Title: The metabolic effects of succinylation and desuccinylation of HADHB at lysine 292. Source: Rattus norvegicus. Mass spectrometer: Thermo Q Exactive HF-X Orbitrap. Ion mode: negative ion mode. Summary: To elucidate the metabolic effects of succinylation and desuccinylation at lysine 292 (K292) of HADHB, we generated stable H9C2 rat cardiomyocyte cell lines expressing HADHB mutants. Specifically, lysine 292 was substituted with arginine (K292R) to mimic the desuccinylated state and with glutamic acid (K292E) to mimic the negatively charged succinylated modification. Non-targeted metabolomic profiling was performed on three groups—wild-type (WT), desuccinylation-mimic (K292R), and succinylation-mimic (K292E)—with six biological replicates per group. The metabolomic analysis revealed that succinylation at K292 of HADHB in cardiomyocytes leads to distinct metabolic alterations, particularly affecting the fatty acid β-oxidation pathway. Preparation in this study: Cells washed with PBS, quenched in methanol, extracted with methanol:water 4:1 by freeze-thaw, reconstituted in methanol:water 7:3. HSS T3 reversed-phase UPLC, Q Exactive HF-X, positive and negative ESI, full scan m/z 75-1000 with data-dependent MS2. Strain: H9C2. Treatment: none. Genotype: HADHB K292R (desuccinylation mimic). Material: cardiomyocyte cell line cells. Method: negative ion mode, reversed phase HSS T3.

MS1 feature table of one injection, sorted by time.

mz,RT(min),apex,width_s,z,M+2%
421.2245,7.26,2.3e6,6,1,16
313.2754,7.26,1.4e6,6,1,-
509.0189,7.26,1.2e6,32,-,-
345.2088,7.26,1.1e6,16,-,-
483.0400,7.26,9.4e5,8,-,-
450.0589,7.26,9.1e5,8,-,-
226.0066,7.26,8.4e5,9,-,-
321.1745,7.26,8.1e5,11,-,-
369.3015,7.26,5.4e5,7,-,-
397.2248,7.28,2.9e6,8,1,-
381.1955,7.28,2.2e6,3,-,-
271.2091,7.28,1.8e6,13,1,-
417.1704,7.28,1.6e6,3,-,-
363.1841,7.28,1.1e6,3,-,-
422.9612,7.28,9.2e5,7,-,-
356.2821,7.28,7.5e5,4,-,-
251.2007,7.28,6.5e5,8,-,-
419.1690,7.28,6.1e5,3,-,-
418.9684,7.28,5.6e5,10,-,-
267.1966,7.28,5.2e5,6,-,-
430.8815,7.28,5.0e5,8,-,-
387.0027,7.28,4.7e5,6,-,-
744.1923,7.28,4.6e5,5,1,-
388.9999,7.28,3.5e5,9,-,-
420.9648,7.29,1.0e6,10,-,-
443.2946,7.29,1.0e6,8,-,-
417.1435,7.29,7.7e5,6,-,-
323.2954,7.29,5.7e5,4,-,-
313.2374,7.30,2.4e6,5,-,-
401.0192,7.30,4.8e5,7,-,-
434.8751,7.30,4.4e5,9,-,-
454.9258,7.30,4.2e5,10,-,-
509.4570,7.30,4.1e5,23,-,-
147.0838,7.31,1.9e6,4,-,-
277.1818,7.31,1.2e6,6,-,-
743.1908,7.31,8.2e5,7,-,-
510.0191,7.31,5.5e5,27,-,-
227.0042,7.31,4.5e5,7,-,-
432.9823,7.31,4.4e5,8,-,-
485.0389,7.31,4.1e5,11,-,-
